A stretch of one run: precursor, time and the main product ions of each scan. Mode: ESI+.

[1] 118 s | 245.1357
Intense [above 25% of base peak]: [245.1359]
Moderate [5-25%]: [86.0966]
Faint [below 5%]: [87.1007 / 124.0872 / 198.0680]

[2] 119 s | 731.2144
Intense [above 25% of base peak]: [178.0499 / 196.0605]
Moderate [5-25%]: [150.0550 / 166.0500 / 179.0534 / 194.0449 / 212.0554]
Faint [below 5%]: [85.0285 / 167.0535 / 195.0484 / 197.0639]

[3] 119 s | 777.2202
Intense [above 25% of base peak]: [166.0500 / 194.0448 / 196.0605 / 212.0554 / 224.0555]
Moderate [5-25%]: [153.0545 / 167.0534 / 181.0369 / 195.0484 / 197.0638 / 225.0593 / 242.0659]
Faint [below 5%]: [110.0601 / 123.0441 / 137.0472 / 138.0551 / 213.0588 / 243.0690]

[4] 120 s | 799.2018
Intense [above 25% of base peak]: [185.0421 / 231.0476 / 426.1008]
Moderate [5-25%]: [186.0458 / 191.0552 / 203.0526 / 396.0902 / 427.1040]
Faint [below 5%]: [166.0501 / 169.0474 / 209.9850 / 218.0426 / 232.0508 / 246.0371 / 397.0932 / 409.0986 / 428.1070 / 495.0845]

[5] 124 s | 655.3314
Intense [above 25% of base peak]: [209.0816 / 223.0602 / 249.0661 / 265.0859 / 267.0766 / 313.0813 / 331.0917 / 462.2403 / 655.3343]
Moderate [5-25%]: [84.0816 / 119.0493 / 120.0583 / 153.1043 / 155.1180 / 184.1474 / 266.0932 / 493.2902 / 619.3234]

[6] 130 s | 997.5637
Intense [above 25% of base peak]: [493.2809 / 494.2841]
Moderate [5-25%]: [98.0966 / 155.1201 / 229.2024 / 265.0858 / 464.2549 / 505.2804]
Faint [below 5%]: [119.0494 / 214.1927 / 251.0746 / 266.0894 / 322.1484 / 419.1987 / 450.2404 / 476.2536 / 495.2875 / 506.2867]

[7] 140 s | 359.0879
Intense [above 25% of base peak]: [161.0962 / 162.0995]
Moderate [5-25%]: [133.0648 / 179.1067]
Faint [below 5%]: [85.0285 / 119.0856 / 121.0649 / 134.0681 / 163.1022 / 180.1100 / 181.1334 / 200.0439 / 313.0813]

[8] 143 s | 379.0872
Intense [above 25% of base peak]: [95.0104 / 96.0182 / 97.0261 / 113.0210 / 125.0210 / 127.0367 / 141.0523 / 157.0472 / 169.0472]
Moderate [5-25%]: [83.0105 / 114.0292 / 128.0444 / 139.0366 / 158.0550 / 187.1446 / 203.0524 / 216.0301 / 379.0885]

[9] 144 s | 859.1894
Intense [above 25% of base peak]: [84.9607 / 98.9764 / 128.9875 / 207.0654 / 219.0179 / 237.0283 / 247.0125 / 265.0233 / 268.0122 / 294.0276 / 304.0119 / 441.0581]
Moderate [5-25%]: [116.9873 / 158.9989 / 161.0125 / 201.0102 / 312.0438 / 395.0591]

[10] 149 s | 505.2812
Intense [above 25% of base peak]: [273.1671 / 345.1887]
Moderate [5-25%]: [177.0550 / 265.0863 / 462.2372 / 505.2811]
Faint [below 5%]: [84.0798 / 119.0480 / 153.1012 / 178.0572 / 266.0876 / 297.0899 / 343.1722 / 387.1981 / 419.1952 / 448.2243 / 450.2389 / 463.2430]

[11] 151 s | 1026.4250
Intense [above 25% of base peak]: [460.2206 / 461.2239 / 589.1898]
Moderate [5-25%]: [207.0688 / 590.1935]
Faint [below 5%]: [121.0299 / 151.0402 / 175.0412 / 177.0564 / 361.0945 / 460.1281 / 462.2318 / 520.2380 / 672.9695 / 906.5764]

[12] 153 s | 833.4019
Intense [above 25% of base peak]: [147.0442 / 177.0547 / 204.1023 / 833.3942]
Moderate [5-25%]: [112.1120 / 119.0506 / 129.1403 / 145.0299 / 148.0480 / 203.1181 / 275.1798]
Faint [below 5%]: [84.0816 / 100.0769 / 155.1191 / 205.1086 / 207.0683 / 265.0880 / 460.2281]

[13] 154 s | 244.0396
Intense [above 25% of base peak]: [197.0150 / 198.0073]
Moderate [5-25%]: [84.9605 / 86.0973 / 95.0860 / 98.9762 / 105.0344 / 121.1024 / 123.0816 / 149.0970 / 173.0142 / 179.9992 / 212.0650 / 216.0218]
Faint [below 5%]: [81.0705 / 83.0863 / 201.1302 / 224.1007]

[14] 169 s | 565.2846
Intense [above 25% of base peak]: [331.2088 / 403.2304 / 565.2838]
Moderate [5-25%]: [207.0650 / 332.2122 / 404.2332]
Faint [below 5%]: [85.0291 / 109.0294 / 121.0299 / 147.0459 / 161.0613 / 166.0525 / 167.0724 / 175.0399 / 177.0568 / 331.1738 / 403.1812 / 405.2430]

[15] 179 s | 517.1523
Intense [above 25% of base peak]: [232.0707 / 517.1497]
Moderate [5-25%]: [207.0682 / 231.0657 / 232.0493 / 233.0759 / 307.0603]
Faint [below 5%]: [85.0292 / 89.0605 / 127.0401 / 137.0617 / 140.0703 / 145.0622 / 175.0414 / 177.0567 / 217.0504 / 308.0677 / 389.1571]

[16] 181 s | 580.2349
Intense [above 25% of base peak]: [145.0609]
Moderate [5-25%]: [146.0660 / 155.0822 / 166.0522 / 177.0571 / 178.0801 / 179.0860 / 211.0578 / 312.1467 / 415.1696 / 433.1794]
Faint [below 5%]: [84.0451 / 130.0516 / 199.0749 / 213.1304 / 274.1072 / 434.1896 / 487.2012]

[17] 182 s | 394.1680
Intense [above 25% of base peak]: [88.0405 / 191.1101 / 233.0012 / 233.1193 / 241.1998 / 287.2006 / 293.0233 / 335.0353]
Moderate [5-25%]: [109.1030 / 123.1184 / 147.0464 / 158.9992 / 177.0101 / 214.9901 / 219.0220 / 231.1423 / 275.0135 / 311.0334]

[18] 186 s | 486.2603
Intense [above 25% of base peak]: [177.0547 / 265.1545]
Moderate [5-25%]: [145.0284 / 178.0582 / 266.1581 / 441.2023]
Faint [below 5%]: [85.0291 / 89.1079 / 117.0345 / 146.0327 / 177.0334 / 194.0475 / 219.1761 / 232.0704 / 248.1276 / 291.1361 / 442.2064 / 447.3534]

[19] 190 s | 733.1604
Intense [above 25% of base peak]: [331.0813]
Moderate [5-25%]: [97.0296 / 332.0844]
Faint [below 5%]: [127.0399 / 177.0559 / 184.0762 / 231.1417 / 249.9212 / 315.0518 / 329.2623 / 520.0682]

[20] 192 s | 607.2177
Intense [above 25% of base peak]: [410.1336 / 607.2135]
Moderate [5-25%]: [89.0605 / 133.0875 / 392.1259 / 411.1411]
Faint [below 5%]: [81.0343 / 96.0291 / 140.0693 / 187.1517 / 395.1188 / 400.2946 / 507.3698 / 541.1773 / 562.1307 / 577.2121]

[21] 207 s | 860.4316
Intense [above 25% of base peak]: [147.0460 / 166.0499 / 177.0545 / 204.1022 / 213.1274 / 292.2017 / 468.2483 / 842.4267 / 843.4255]
Moderate [5-25%]: [109.0294 / 127.0402 / 145.0284 / 194.0465 / 214.1342 / 275.1779 / 357.1735 / 469.2639 / 844.4536]

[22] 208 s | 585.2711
Intense [above 25% of base peak]: [211.1124 / 213.1279 / 395.2224 / 585.2744]
Moderate [5-25%]: [161.0613 / 167.0704 / 184.0749 / 212.1150 / 214.1339 / 215.1466 / 229.1259 / 275.1318 / 287.1674 / 373.1697 / 396.2306 / 423.2250 / 424.2290 / 441.2306]

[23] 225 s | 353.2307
Intense [above 25% of base peak]: [147.0441 / 353.2302]
Moderate [5-25%]: [230.1406]
Faint [below 5%]: [81.0707 / 90.9772 / 91.0547 / 107.0499 / 119.0502 / 124.0883 / 148.0881 / 161.0622 / 191.0722 / 231.1458 / 233.0991 / 271.0981 / 281.1771 / 288.9321 / 308.9037]

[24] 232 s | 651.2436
Intense [above 25% of base peak]: [440.1445 / 651.2407]
Moderate [5-25%]: [147.0458 / 425.1243 / 441.1577]
Faint [below 5%]: [147.0829 / 474.8726 / 536.0773]

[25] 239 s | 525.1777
Intense [above 25% of base peak]: [147.0441 / 207.0650]
Moderate [5-25%]: [119.0503 / 148.0492 / 179.0723 / 181.0499 / 301.1097 / 329.1011 / 333.1338 / 361.1321]
Faint [below 5%]: [91.0549 / 133.0661 / 167.0723 / 208.0706 / 273.1163 / 329.0674 / 331.0852 / 334.1415]

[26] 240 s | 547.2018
Intense [above 25% of base peak]: [147.0441]
Moderate [5-25%]: [119.0492 / 148.0473 / 351.1226 / 383.1488]
Faint [below 5%]: [91.0544 / 120.0539 / 167.0721 / 263.1062 / 291.1003 / 308.1033 / 319.0954 / 323.1277 / 336.0985 / 337.1051 / 352.1267 / 368.1253 / 384.1537]

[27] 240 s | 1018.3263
Intense [above 25% of base peak]: [147.0441 / 223.0459]
Moderate [5-25%]: [119.0499 / 148.0486 / 191.0726 / 369.1174]
Faint [below 5%]: [76.0223 / 207.0907 / 271.0993 / 294.0803 / 308.0953 / 323.0953 / 343.9949 / 447.3587 / 584.8266 / 700.5789 / 749.3707 / 805.6277]

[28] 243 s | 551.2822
Intense [above 25% of base peak]: [551.2823]
Moderate [5-25%]: [147.0442 / 184.0736]
Faint [below 5%]: [93.1233 / 95.0865 / 104.1080 / 104.9992 / 140.0703 / 392.8405 / 496.4000 / 507.7478]

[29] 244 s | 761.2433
Intense [above 25% of base peak]: [147.0441]
Moderate [5-25%]: [119.0491 / 148.0473 / 181.0501 / 184.0733 / 207.0687 / 371.1131]
Faint [below 5%]: [91.0549 / 107.0502 / 120.9672 / 140.0696 / 164.0097 / 177.0558 / 185.0782 / 191.0729 / 209.0836 / 277.0727 / 372.1218]

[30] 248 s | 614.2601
Intense [above 25% of base peak]: [147.0441 / 167.0704 / 383.1489]
Moderate [5-25%]: [119.0504 / 148.0492 / 351.1258 / 384.1538]
Faint [below 5%]: [89.0603 / 102.0921 / 145.0299 / 177.0569 / 229.0886 / 247.0991 / 291.1057 / 319.1028 / 323.1325 / 368.1277 / 401.1651]

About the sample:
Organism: Zea mays
Instrument: Q-Exactive
Preparation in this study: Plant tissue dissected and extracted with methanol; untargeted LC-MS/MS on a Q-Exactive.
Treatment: untreated control
Extract: methanol
Material: corn plant tissue
Title: Corn-Bacillus Interaction V
